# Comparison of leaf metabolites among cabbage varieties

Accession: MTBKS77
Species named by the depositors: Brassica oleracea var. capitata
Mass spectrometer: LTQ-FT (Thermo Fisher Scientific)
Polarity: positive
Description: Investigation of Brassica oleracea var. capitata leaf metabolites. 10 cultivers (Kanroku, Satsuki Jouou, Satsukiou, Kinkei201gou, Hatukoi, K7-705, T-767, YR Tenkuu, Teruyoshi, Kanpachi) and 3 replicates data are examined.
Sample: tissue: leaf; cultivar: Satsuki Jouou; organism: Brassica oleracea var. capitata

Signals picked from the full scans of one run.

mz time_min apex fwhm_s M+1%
777.233 51.80 1.3e4 84 -
811.375 51.80 1.0e4 44 -
1141.574 51.80 9.8e3 14 -
308.000 51.83 4.7e4 30 -
309.997 51.83 3.7e4 7 -
1124.757 51.83 3.4e4 247 -
810.900 51.83 2.9e4 23 -
376.022 51.83 2.8e4 34 -
796.593 51.83 1.6e4 30 -
609.238 51.83 1.5e4 38 -
1089.524 51.83 1.4e4 19 -
556.173 51.83 1.3e4 16 -
1066.641 51.83 1.2e4 18 -
1101.633 51.83 1.2e4 49 -
810.456 51.83 7.1e3 27 -
429.373 51.86 8.8e3 25 -
526.431 51.89 1.7e4 49 -
391.274 51.89 1.2e4 38 -
1124.721 51.92 5.3e4 21 -
999.558 51.92 3.6e4 23 58
666.603 51.92 1.6e4 102 -
1369.384 51.95 2.2e4 233 -
1014.498 51.95 1.7e4 11 63
1140.698 51.95 1.2e4 18 -
309.997 51.98 4.0e4 18 -
610.273 51.98 1.6e4 21 -
843.657 51.98 1.2e4 52 -
716.230 51.98 1.1e4 14 -
1142.660 52.01 2.0e4 156 -
776.233 52.01 1.9e4 165 -
377.047 52.01 1.4e4 11 -
235.186 52.01 1.4e4 124 -
541.281 52.01 1.3e4 34 -
811.402 52.01 1.1e4 34 -
1123.460 52.01 6.4e3 14 267
1139.695 52.04 1.4e4 20 -
378.049 52.04 1.2e4 29 -
710.479 52.04 1.1e4 11 -
1451.953 52.04 9.7e3 35 -
777.553 52.07 1.2e4 20 -
961.586 52.10 3.0e4 28 76
470.357 52.10 1.4e4 32 -
731.462 52.10 1.3e4 7 -
1066.643 52.10 1.1e4 35 -
615.498 52.13 4.2e4 45 60
382.029 52.13 3.7e4 27 -
376.021 52.13 2.2e4 14 -
482.405 52.13 1.8e4 21 -
625.276 52.16 2.3e4 101 -
1122.645 52.16 2.0e4 30 -
1000.291 52.16 8.2e3 16 -
1120.772 52.16 7.5e3 20 -
380.015 52.16 6.0e3 21 -
1100.714 52.19 4.1e4 312 -
842.653 52.19 2.0e4 50 -
1139.618 52.19 1.2e4 16 -
810.958 52.19 5.5e3 32 -
956.573 52.22 1.1e4 35 85
970.645 52.22 9.7e3 12 -
852.249 52.22 9.6e3 16 -
382.036 52.22 8.0e3 35 -
630.191 52.25 9.3e3 20 -
1124.508 52.25 8.7e3 34 -
382.029 52.28 3.5e4 23 -
842.696 52.28 1.6e4 46 -
469.400 52.28 1.5e4 12 -
539.626 52.28 1.2e4 15 -
359.739 52.30 1.1e4 17 -
842.715 52.30 1.1e4 49 -
379.046 52.30 1.0e4 24 -
610.266 52.30 9.0e3 13 -
844.679 52.33 2.8e4 63 -
1231.750 52.33 1.7e4 32 -
1384.401 52.33 1.2e4 21 -
1370.383 52.36 2.7e4 82 74
1368.384 52.36 1.8e4 100 -
865.657 52.36 1.5e4 60 -
924.271 52.36 1.3e4 106 -
352.321 52.36 1.2e4 9 -
925.272 52.39 1.4e4 29 77
1450.949 52.39 1.2e4 26 -
570.458 52.39 1.2e4 29 -
555.175 52.39 1.1e4 8 -
842.626 52.42 2.0e4 70 60
1123.826 52.42 8.4e3 34 -
842.591 52.42 7.3e3 31 -
309.997 52.45 3.2e4 12 -
864.655 52.45 2.5e4 48 -
843.698 52.45 1.2e4 18 -
1385.399 52.45 8.1e3 19 -
1140.734 52.45 7.4e3 13 -
469.354 52.47 2.5e4 79 -
788.625 52.47 1.3e4 21 -
1015.497 52.47 8.3e3 21 -
1139.576 52.50 2.2e4 124 -
998.288 52.50 1.4e4 33 -
235.165 52.50 1.2e4 29 -
223.570 52.50 6.9e3 14 -
1141.591 52.50 6.6e3 17 -
628.172 52.50 6.0e3 13 -
309.997 52.53 3.0e4 8 -
1372.381 52.53 1.8e4 70 -
1384.394 52.53 1.6e4 19 -
556.173 52.53 1.2e4 23 -
815.508 52.53 1.2e4 26 -
770.578 52.53 7.9e3 12 -
795.582 52.55 3.6e4 25 -
704.210 52.55 1.3e4 21 -
1123.753 52.58 4.6e4 278 -
703.213 52.58 1.6e4 139 -
799.490 52.58 6.5e3 17 -
1125.613 52.60 2.4e4 196 -
1214.582 52.63 3.5e4 12 -
1385.824 52.63 1.6e4 26 81
997.571 52.63 1.5e4 12 -
842.695 52.63 1.1e4 12 -
864.636 52.63 8.1e3 14 -
655.276 52.65 2.5e4 18 57
1332.647 52.65 1.1e4 12 -
842.591 52.65 5.9e3 14 -
607.249 52.68 4.2e4 20 42
308.000 52.68 3.9e4 6 -
1215.565 52.68 3.4e4 29 84
799.534 52.68 3.1e4 33 54
1231.248 52.68 1.4e4 52 -
811.375 52.68 1.1e4 37 -
1213.578 52.71 3.7e4 15 -
607.240 52.71 1.1e4 11 -
796.585 52.71 1.0e4 19 -
607.336 52.71 7.2e3 17 -
725.375 52.73 4.5e4 20 -
629.274 52.73 2.1e4 25 -
606.284 52.73 1.3e4 21 -
1126.622 52.73 6.9e3 20 -
308.000 52.76 3.4e4 12 -
376.021 52.76 2.3e4 11 -
541.282 52.76 1.4e4 17 -
1124.796 52.76 1.2e4 39 -
724.339 52.76 1.2e4 32 -
645.247 52.76 9.9e3 17 -
1121.736 52.76 8.9e3 17 -
1123.534 52.78 3.3e4 72 -
235.186 52.78 1.1e4 38 -
397.383 52.78 9.2e3 11 -
1125.544 52.78 7.2e3 21 -
1141.571 52.81 9.5e3 12 -
810.956 52.81 6.0e3 15 -
843.715 52.81 5.3e3 9 -
704.210 52.83 1.2e4 15 -
1125.761 52.86 1.5e4 70 -
702.214 52.88 4.0e4 170 -
235.165 52.88 2.5e4 21 -
1124.538 52.88 2.0e4 139 -
556.173 52.88 1.1e4 30 -
842.716 52.88 5.9e3 12 -
811.401 52.91 1.4e4 24 -
1101.633 52.91 8.7e3 14 -
493.117 52.94 4.5e4 103 -
378.018 52.94 1.5e4 15 -
1315.741 52.94 1.0e4 9 -
381.028 52.94 6.7e3 21 -
1124.509 52.94 6.1e3 14 -
1120.646 52.94 5.1e3 9 -
555.175 52.96 1.3e4 12 -
1140.700 52.96 9.4e3 9 -
376.052 52.96 6.5e3 59 -
703.214 52.99 1.3e4 29 -
810.940 53.04 8.2e3 15 -
1089.522 53.04 6.7e3 9 -
308.000 53.06 3.7e4 14 -
309.998 53.06 3.1e4 17 -
1065.638 53.06 1.7e4 19 -
824.543 53.06 1.3e4 9 -
1123.508 53.06 9.9e3 53 -
716.230 53.06 9.6e3 26 -
1140.578 53.09 1.6e4 149 -
796.595 53.09 1.1e4 21 -
781.557 53.09 1.0e4 26 -
541.282 53.09 7.2e3 8 -
379.047 53.09 6.5e3 44 -
700.572 53.12 1.4e4 10 -
311.995 53.12 1.3e4 49 -
886.556 53.12 1.2e4 33 -
1014.498 53.12 1.2e4 17 -
1105.668 53.14 4.7e4 365 -
235.165 53.14 2.8e4 19 -
309.997 53.14 2.5e4 7 -
377.047 53.14 1.2e4 34 -
817.643 53.14 1.1e4 21 -
852.249 53.14 1.0e4 28 -
777.234 53.14 6.9e3 18 -
728.366 53.17 4.3e4 109 -
607.303 53.17 2.7e4 18 -
376.021 53.17 1.6e4 17 -
1385.396 53.17 1.2e4 49 -
1141.584 53.17 8.6e3 35 -
732.466 53.17 8.2e3 15 -
1118.765 53.17 7.3e3 11 -
1127.692 53.20 1.4e4 68 -
727.348 53.23 1.2e4 68 -
1015.502 53.23 8.4e3 27 -
644.591 53.23 7.9e3 19 -
816.640 53.25 1.4e4 32 -
818.915 53.25 1.3e4 37 -
740.523 53.25 9.4e3 12 -
1165.152 53.25 6.5e3 10 -
1121.642 53.28 2.2e4 178 -
838.639 53.28 1.5e4 38 -
539.634 53.28 1.3e4 23 -
269.811 53.28 1.2e4 27 -
1139.731 53.28 1.0e4 144 -
724.458 53.28 8.6e3 15 -
667.606 53.28 6.4e3 12 -
235.165 53.31 3.9e4 10 23
1106.671 53.31 3.2e4 176 -
308.001 53.31 2.9e4 25 -
309.997 53.31 2.8e4 10 -
497.111 53.31 1.7e4 42 -
628.499 53.31 1.6e4 53 -
816.615 53.31 1.3e4 52 -
1124.511 53.31 8.6e3 13 -
271.188 53.31 7.8e3 58 -
495.114 53.34 5.1e4 83 -
430.371 53.34 1.8e4 60 -
223.567 53.34 9.9e3 23 -
726.481 53.34 7.7e3 27 -
494.120 53.37 1.2e4 58 -
608.276 53.37 9.0e3 13 -
726.493 53.37 8.7e3 14 -
727.329 53.39 2.4e4 83 -
609.270 53.39 2.1e4 15 -
729.369 53.39 8.0e3 51 -
1085.693 53.39 7.7e3 12 -
235.165 53.42 4.9e4 10 -
726.343 53.42 2.7e4 43 -
731.462 53.42 1.9e4 60 -
493.125 53.42 5.2e3 14 -
644.592 53.45 6.5e3 10 -
709.480 53.48 1.4e4 18 -
726.391 53.51 2.5e4 92 47
309.997 53.51 2.3e4 10 -
726.300 53.51 1.7e4 47 -
380.041 53.51 1.6e4 27 -
1219.781 53.51 1.4e4 10 -
235.165 53.54 4.4e4 15 17
381.035 53.54 4.2e4 20 -
382.029 53.54 3.7e4 101 -
376.022 53.54 1.8e4 17 -
1066.640 53.54 1.1e4 15 -
1126.621 53.54 8.2e3 53 -
381.028 53.54 6.2e3 20 -
378.049 53.56 8.4e3 15 -
810.455 53.56 7.9e3 15 -
1317.754 53.59 1.6e4 106 -
496.117 53.59 1.1e4 36 -
982.647 53.59 8.1e3 19 -
672.525 53.59 8.0e3 9 -
235.162 53.59 7.8e3 45 -
378.018 53.62 1.4e4 31 -
1140.620 53.62 1.0e4 10 -
781.558 53.62 8.9e3 17 -
610.306 53.62 8.0e3 60 -
617.420 53.65 1.9e4 15 -
540.446 53.65 1.4e4 19 -
615.404 53.65 1.1e4 14 -
309.997 53.68 2.7e4 12 -
999.291 53.68 1.2e4 21 -
1101.766 53.68 5.8e3 14 -
495.114 53.71 5.1e4 29 -
1383.398 53.71 1.4e4 27 -
1065.638 53.71 1.2e4 39 -
382.036 53.71 4.4e3 15 -
237.187 53.73 8.7e3 27 -
266.232 53.76 1.5e4 44 -
469.347 53.76 7.5e3 16 -
742.354 53.76 6.9e3 17 -
1384.396 53.79 1.4e4 24 -
644.591 53.79 8.1e3 16 -
309.997 53.82 2.3e4 10 -
359.750 53.85 1.2e4 37 -
726.471 53.85 8.3e3 38 -
235.187 53.85 6.8e3 29 -
1141.738 53.85 6.7e3 19 -
1315.740 53.88 1.4e4 19 -
352.259 53.88 1.0e4 17 -
852.248 53.88 8.2e3 7 -
1101.614 53.88 5.8e3 10 -
864.269 53.91 1.0e4 12 -
926.268 53.91 9.9e3 19 -
730.450 53.91 6.5e3 10 -
1124.798 53.94 1.0e4 38 -
729.447 53.94 7.8e3 9 -
1140.733 53.94 5.9e3 35 -
381.035 53.96 4.5e4 14 -
584.473 53.96 1.6e4 57 -
1139.582 53.96 1.4e4 16 -
824.543 53.96 9.5e3 16 -
925.272 53.96 9.1e3 22 -
1000.288 53.96 7.7e3 18 -
886.557 53.96 7.5e3 23 -
378.049 53.96 5.2e3 11 -
495.100 53.96 4.9e3 16 -
1139.618 53.99 1.7e4 50 -
539.622 53.99 1.2e4 19 -
1118.764 54.02 8.2e3 40 -
826.559 54.05 1.3e4 78 -
790.247 54.05 8.2e3 9 -
609.270 54.08 1.6e4 9 -
539.600 54.08 1.1e4 36 -
810.957 54.08 5.6e3 40 -
377.046 54.11 1.1e4 16 -
495.114 54.14 3.6e4 20 -
1139.571 54.14 1.5e4 57 -
1123.508 54.14 1.1e4 36 -
1114.727 54.17 8.2e3 33 -
1125.541 54.20 8.4e3 46 -
600.412 54.20 8.0e3 9 -
1141.579 54.23 7.6e3 12 -
1101.633 54.23 6.4e3 14 -
223.570 54.23 5.9e3 11 -
1218.776 54.26 1.8e4 98 -
1126.604 54.29 7.1e3 18 -
766.532 54.32 1.8e4 25 61
766.509 54.32 1.6e4 25 48
539.621 54.32 1.4e4 12 -
609.316 54.32 4.9e3 25 -
587.467 54.35 3.1e4 23 -
771.503 54.35 2.7e4 32 56
1358.798 54.35 1.1e4 23 -
1126.548 54.35 9.3e3 25 -
771.464 54.35 6.9e3 18 -
223.572 54.35 6.6e3 28 -
376.022 54.38 1.7e4 21 -
716.568 54.38 1.4e4 23 -
824.544 54.38 1.1e4 32 -
378.017 54.38 8.8e3 25 -
766.566 54.38 7.9e3 27 -
728.330 54.38 4.9e3 14 -
866.599 54.41 1.6e4 16 -
282.279 54.41 1.2e4 12 -
787.476 54.41 1.1e4 34 -
496.421 54.41 1.1e4 51 -
727.348 54.41 9.9e3 16 -
749.521 54.41 8.2e3 12 -
1357.795 54.44 1.5e4 25 -
588.470 54.44 1.2e4 20 -
998.290 54.44 1.1e4 57 -
1123.824 54.44 8.3e3 23 -
812.419 54.44 6.4e3 11 -
1140.622 54.44 6.3e3 14 -
1295.369 54.44 4.7e3 12 -
308.000 54.47 3.2e4 27 -
235.165 54.47 2.6e4 23 -
1139.582 54.47 1.2e4 21 -
1124.796 54.47 9.7e3 30 -
1015.500 54.47 7.9e3 34 -
810.939 54.47 5.4e3 12 -
630.191 54.50 1.2e4 20 -
926.562 54.52 1.0e4 16 -
628.499 54.52 8.9e3 16 -
1119.653 54.52 8.9e3 75 -
926.528 54.52 6.2e3 18 -
381.035 54.55 3.8e4 23 -
1125.612 54.55 2.2e4 57 37
931.540 54.55 2.1e4 20 -
585.451 54.55 1.1e4 16 -
376.021 54.58 1.7e4 25 -
378.019 54.58 1.5e4 14 -
470.357 54.58 1.2e4 62 -
925.272 54.58 1.1e4 23 -
1119.767 54.58 8.4e3 9 -
777.233 54.61 1.1e4 95 -
666.603 54.61 1.0e4 23 -
1101.609 54.61 4.6e3 14 -
772.594 54.64 1.8e4 34 -
844.672 54.64 1.4e4 13 -
223.574 54.64 8.0e3 16 -
1114.728 54.64 7.8e3 31 -
235.197 54.64 5.8e3 20 -
1124.511 54.64 4.8e3 22 -
1133.743 54.67 1.6e4 38 -
851.252 54.67 1.5e4 38 55
584.473 54.67 1.1e4 14 -
271.188 54.67 9.2e3 16 -
359.743 54.67 8.8e3 16 -
223.572 54.67 8.0e3 9 -
266.232 54.70 1.7e4 53 -
811.904 54.70 1.0e4 22 -
842.652 54.70 8.1e3 27 -
810.343 54.70 4.4e3 29 -
842.715 54.73 7.0e3 15 -
1315.741 54.73 6.8e3 16 -
495.114 54.77 3.9e4 34 -
235.165 54.77 2.4e4 14 -
1385.397 54.77 9.4e3 31 -
724.453 54.77 5.6e3 13 -
1443.407 54.80 9.4e3 13 105
778.232 54.80 7.1e3 16 -
924.272 54.83 1.3e4 66 -
376.051 54.83 6.6e3 11 -
